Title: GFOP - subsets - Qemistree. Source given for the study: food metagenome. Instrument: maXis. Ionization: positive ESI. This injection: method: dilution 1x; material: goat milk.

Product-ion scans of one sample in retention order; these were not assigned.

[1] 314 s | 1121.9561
  m/z (Th)  intensity
---------------------
  604.3146      100.0
  734.3888       94.6
  342.2395       94.5
 1052.6251       88.4
  677.8497       86.7
  681.4193       84.5
  734.8949       78.2
  681.9178       69.6
 1001.5183       65.1
  604.8175       63.5
 1001.0164       62.5
 1053.6327       59.9
  678.3488       57.0
  995.6010       50.9
  790.9326       44.0
  519.2666       41.1
  791.4354       40.6
 1002.0174       37.8

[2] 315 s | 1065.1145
  m/z (Th)  intensity
---------------------
  730.9515      100.0
  731.4543       87.6
  310.2126       80.8
  169.1337       78.8
  441.3079       78.6
  231.1704       77.5
  197.1289       74.0
  931.1855       72.5
  136.0759       69.2
  931.5190       63.2
  213.1595       48.8
  421.1718       47.4
  292.1289       44.8
  930.8507       44.6
  258.1077       44.5
  185.1647       44.5
  731.9562       40.0
  999.5722       39.8

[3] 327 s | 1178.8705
  m/z (Th)  intensity
---------------------
  231.1163      100.0
  203.1220       45.2
  730.9530       42.5
  441.3063       38.6
  378.1851       34.4
  231.1691       33.8
  731.4567       33.1
 1151.6857       31.1
  217.1318       27.9
 1152.7013       27.9
  155.1207       21.2
  120.0793       18.0
  211.1463       16.9
  298.1754       16.6
 1094.6620       16.5
  197.1252       16.1
  232.1174       15.8
  233.1084       15.7

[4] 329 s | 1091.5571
  m/z (Th)  intensity
---------------------
  726.9033      100.0
  727.3998       71.1
  376.2234       34.2
  340.1610       32.9
  727.9031       32.1
  244.1654       28.8
  453.2445       24.3
  296.1975       19.7
  728.3958       18.3
  935.5546       18.2
  169.1322       17.2
  870.4711       15.1
  566.3307       14.9
  927.0081       14.7
  541.3021       13.8
  988.5488       13.8
  136.0751       13.3
  183.1470       11.1

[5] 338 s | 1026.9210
  m/z (Th)  intensity
---------------------
  233.0960      100.0
  298.1745       80.0
  120.0816       67.5
  217.1321       66.1
  280.1669       60.2
  231.1698       57.0
  136.0757       52.1
  323.1694       51.8
  183.1500       50.4
  181.0981       50.1
  185.0934       49.7
  261.0897       49.1
  226.1541       47.0
  169.1329       46.0
  245.1279       44.9
  211.1440       43.4
  197.1280       41.4
   86.0976       36.4

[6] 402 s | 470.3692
  m/z (Th)  intensity
---------------------
  133.0855      100.0
   89.0596       62.5
  177.1094       42.9
  327.1982       25.7
  171.1724       24.8
  215.2040       19.8
  259.2294       17.0
  453.3469       15.3
  279.0424       14.1
  283.1813       13.1
   85.0988       11.6
  134.0925       10.3

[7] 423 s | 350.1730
  m/z (Th)  intensity
---------------------
  136.0527      100.0
  124.1123       38.7
  138.0491       20.8
  123.1184       10.8
  137.0573        8.2
  115.0380        5.4
  125.1152        4.9
  162.0709        4.6

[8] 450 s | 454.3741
  m/z (Th)  intensity
---------------------
  133.0856      100.0
   89.0601       81.5
  177.1134       35.2
   85.1023       19.4
  283.1758       17.4
  155.1842       13.6
  283.1523       12.2
  438.3502       10.5
  195.1209       10.2

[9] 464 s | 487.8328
  m/z (Th)  intensity
---------------------
  133.0879      100.0
   89.0591       75.7
  144.0733       72.7
  177.1097       53.5
  166.0904       35.7
  124.0825       35.0
  427.2084       31.3

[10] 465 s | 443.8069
  m/z (Th)  intensity
---------------------
  133.0864      100.0
  177.1117       82.7
   89.0621       65.8
  421.2605       53.7
  333.1856       49.5
  134.0890       32.2
  289.1665       32.0
  122.0630       31.3
  102.0668       29.4
  421.7662       27.2
  419.2226       24.3

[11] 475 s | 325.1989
  m/z (Th)  intensity
---------------------
  186.2208      100.0
  325.1962       65.8
  187.2227       36.5
  163.0623       20.2
  145.0528       13.1

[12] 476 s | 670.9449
  m/z (Th)  intensity
---------------------
  177.1109      100.0
  133.0862       99.5
   89.0608       60.5
  144.0778       59.7
  184.0738       47.6
  134.0878       33.0
  333.1882       30.8
  188.1027       30.3
  623.0447       30.3
  489.3577       29.2
  166.0885       24.1
  657.3732       21.6

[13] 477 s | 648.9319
  m/z (Th)  intensity
---------------------
  184.0735      100.0
  133.0857        6.1
  185.0763        4.9
   89.0603        3.4

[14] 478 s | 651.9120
  m/z (Th)  intensity
---------------------
  184.0735      100.0
  651.9115       12.3
  185.0761        6.0

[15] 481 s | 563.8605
  m/z (Th)  intensity
---------------------
  563.8607      100.0
   89.0612       10.3
  133.0851        9.7
  560.8531        7.5
  144.0773        6.5
  177.1072        6.2
  538.3354        5.8
  377.2151        5.0
  166.0876        4.6
  560.3407        4.5
  333.1923        3.2
  365.1086        2.7
  271.2657        2.7

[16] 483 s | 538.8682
  m/z (Th)  intensity
---------------------
  365.1037      100.0
  195.0884       88.6
  133.0839       55.9
   89.0617       52.8
  177.1148       47.9
  144.0773       38.6
  516.3257       27.1

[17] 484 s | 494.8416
  m/z (Th)  intensity
---------------------
  133.0849      100.0
  333.1908       71.6
  144.0756       69.9
  177.1131       66.2
   89.0609       58.0
  377.2191       35.1
  166.0909       32.1
  289.1607       29.9
  178.1192       25.4
  481.2618       25.4
  102.0680       22.0
  331.1636       21.0
  279.0302       20.5
  221.1428       19.3
  472.2979       19.3
  375.2021       19.0
   89.0426       18.8

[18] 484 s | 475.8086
  m/z (Th)  intensity
---------------------
  475.8080      100.0
   89.0606       20.6
  133.0850       18.0
  472.7997       15.5
  473.2994       12.0
  333.1893        9.0
  177.1144        8.8
  144.0775        6.7
  166.0863        6.5
  318.9812        6.4
  334.1913        5.0
  289.1604        4.8
  377.2074        3.5
  413.2936        2.9
   85.1029        2.8
  378.2201        2.8
  463.2524        2.8
  279.0401        2.7

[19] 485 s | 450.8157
  m/z (Th)  intensity
---------------------
  133.0852      100.0
   89.0615       87.4
  177.1108       86.5
  437.2379       54.7
  333.1931       44.3
  144.0758       43.4
  221.1413       40.6
  377.2213       38.2
  393.2013       31.7
  365.1051       29.2
  277.0949       27.7
  188.1052       27.1
  207.0538       27.1
  289.1597       26.8
   80.0528       24.0

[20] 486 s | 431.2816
  m/z (Th)  intensity
---------------------
  431.2800      100.0
  428.2688       25.1
  428.7758       24.2
  133.0855       19.7
   89.0615        7.2
  177.1115        5.5
  421.2231        5.3
  406.2592        5.2
  321.1182        5.1
  111.0721        5.0
  365.1053        4.5
  429.2697        4.4

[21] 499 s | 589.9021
  m/z (Th)  intensity
---------------------
  133.0868      100.0
  177.1130       43.1
  144.0743       34.1
   89.0594       31.5
  377.2158       21.6
  333.1885       19.9
  184.0721       19.2
  175.0990       13.4
  166.0910       13.2
  188.1089       13.0
  519.2605       11.6
  221.1344       11.1
  197.2280       10.7
  520.2677       10.7
  587.5568        9.8
  331.1695        9.7

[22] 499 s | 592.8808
  m/z (Th)  intensity
---------------------
  592.8806      100.0
  184.0742       43.6
  144.0741       11.8
  333.1879        8.1
  133.0873        7.8
  567.2812        6.7
  166.0913        5.1
  221.1376        5.1
  377.2162        4.4
  289.1612        4.4
  589.3485        4.2

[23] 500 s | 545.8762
  m/z (Th)  intensity
---------------------
  133.0857      100.0
   89.0606       64.5
  177.1123       58.8
  144.0779       42.7
  166.0901       28.8
  377.2134       27.9
  333.1892       24.8
  289.1614       18.8
  155.0995       16.6
  188.1029       15.5
  525.2876       14.3
  221.1367       14.0
  102.0665       13.1
  378.2162       12.7
  146.0948       11.9
  421.2394       11.2
  210.1170       11.1
  134.0845       10.3

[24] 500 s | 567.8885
  m/z (Th)  intensity
---------------------
  133.0856      100.0
   89.0600       70.0
  177.1114       51.1
  144.0781       45.7
  333.1864       41.1
  166.0909       27.3
  188.1013       25.2
  310.3057       23.6
  282.2811       20.1
  331.1736       16.6
  377.2147       16.6
  102.0668       13.8

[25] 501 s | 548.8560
  m/z (Th)  intensity
---------------------
  548.8550      100.0
  144.0779        7.1
  133.0832        7.0
  377.2151        5.0
  177.1123        4.9
   89.0601        4.4
  545.8468        3.4
  333.1818        3.3
  523.8323        2.1
  421.2439        2.0
  221.1373        1.9
  166.0894        1.9
  289.1567        1.9
  525.2902        1.8
  547.3495        1.8
  546.3486        1.7
  117.0933        1.3
  494.0117        1.3

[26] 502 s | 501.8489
  m/z (Th)  intensity
---------------------
  133.0853      100.0
   89.0606       72.5
  177.1117       69.0
  144.0753       39.1
  377.2133       29.8
  333.1886       28.6
  221.1394       24.9
  289.1616       20.3
  188.1031       18.6
  421.2373       17.2
  419.2386       14.8
  166.0917       14.6
  124.0818       12.8
  134.0880       12.7
  131.0694       12.2
  481.2597       11.7
  334.1922       10.9
  457.3415       10.0

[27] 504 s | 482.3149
  m/z (Th)  intensity
---------------------
  482.3146      100.0
  365.1068        6.8
  133.0860        6.5
  479.8063        5.8
  479.3008        5.5
   89.0609        4.9
  177.1117        4.8
  144.0779        3.9
  333.1883        3.5
  437.2356        2.0
  421.2382        1.6
  378.2188        1.6
  377.2169        1.5
  419.2242        1.3
  457.2964        1.3
  166.0917        1.3
  290.1643        1.2
  334.1915        1.1

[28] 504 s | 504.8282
  m/z (Th)  intensity
---------------------
  504.8305      100.0
   89.0613       10.2
  365.1072        8.3
  289.1600        6.4
  133.0823        6.3
  502.3142        5.9
  177.1056        5.7

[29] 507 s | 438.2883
  m/z (Th)  intensity
---------------------
  438.2860      100.0
  435.2791       34.7
  435.7816       21.3
  133.0864       14.3
  183.0726        6.6

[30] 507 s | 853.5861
  m/z (Th)  intensity
---------------------
  853.5867      100.0
  133.0860        1.8
  177.1108        1.3
  850.6346        1.2
  849.6327        0.8
  365.1068        0.8
   89.0601        0.6
  134.0895        0.5
  833.5966        0.5
